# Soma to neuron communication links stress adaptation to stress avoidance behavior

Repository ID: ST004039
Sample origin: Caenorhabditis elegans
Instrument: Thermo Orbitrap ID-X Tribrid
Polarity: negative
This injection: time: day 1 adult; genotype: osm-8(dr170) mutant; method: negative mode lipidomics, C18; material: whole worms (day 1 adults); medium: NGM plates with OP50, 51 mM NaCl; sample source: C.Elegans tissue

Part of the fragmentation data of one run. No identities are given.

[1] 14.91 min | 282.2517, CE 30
282.252 / 100.0 | 201.025 / 8.2 | 62.751 / 7.3 | 213.672 / 7.3 | 102.354 / 6.8 | 76.251 / 6.7

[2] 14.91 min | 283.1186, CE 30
99.045 / 100.0

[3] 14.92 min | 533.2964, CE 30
61.988 / 100.0 | 97.066 / 66.6 | 513.322 / 61.6 | 59.014 / 60.5 | 393.967 / 52.0 | 106.982 / 49.3

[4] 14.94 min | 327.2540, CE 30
327.258 / 100.0 | 59.014 / 43.0 | 87.009 / 20.7 | 80.061 / 20.3

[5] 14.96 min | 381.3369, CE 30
381.335 / 100.0 | 140.885 / 30.2 | 268.791 / 29.5 | 194.114 / 28.5 | 141.004 / 26.3

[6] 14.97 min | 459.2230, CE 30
59.014 / 100.0 | 165.097 / 33.7 | 57.035 / 31.1 | 380.922 / 27.2

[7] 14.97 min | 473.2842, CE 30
473.281 / 100.0 | 59.014 / 27.4 | 87.009 / 9.2 | 143.072 / 7.5 | 85.030 / 7.5 | 350.905 / 7.3 | 57.035 / 7.3

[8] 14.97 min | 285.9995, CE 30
59.014 / 100.0 | 69.101 / 23.8 | 201.979 / 23.1 | 145.950 / 20.0

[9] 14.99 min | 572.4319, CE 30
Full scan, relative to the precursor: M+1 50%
572.432 / 100.0 | 61.988 / 37.7 | 252.181 / 23.4 | 148.088 / 23.1

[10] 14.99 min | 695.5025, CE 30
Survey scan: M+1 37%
100.933 / 100.0 | 158.976 / 57.1 | 157.366 / 9.7 | 78.804 / 9.3 | 117.728 / 9.0 | 151.638 / 8.8 | 244.491 / 8.7

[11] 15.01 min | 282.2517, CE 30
282.252 / 100.0 | 99.045 / 9.0 | 201.026 / 7.6 | 165.958 / 7.6 | 275.841 / 7.6 | 103.120 / 6.7 | 83.051 / 6.7 | 173.115 / 6.3

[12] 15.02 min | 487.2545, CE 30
59.014 / 100.0 | 476.228 / 54.7 | 202.860 / 47.2 | 103.088 / 44.8 | 87.009 / 44.1 | 266.075 / 42.8
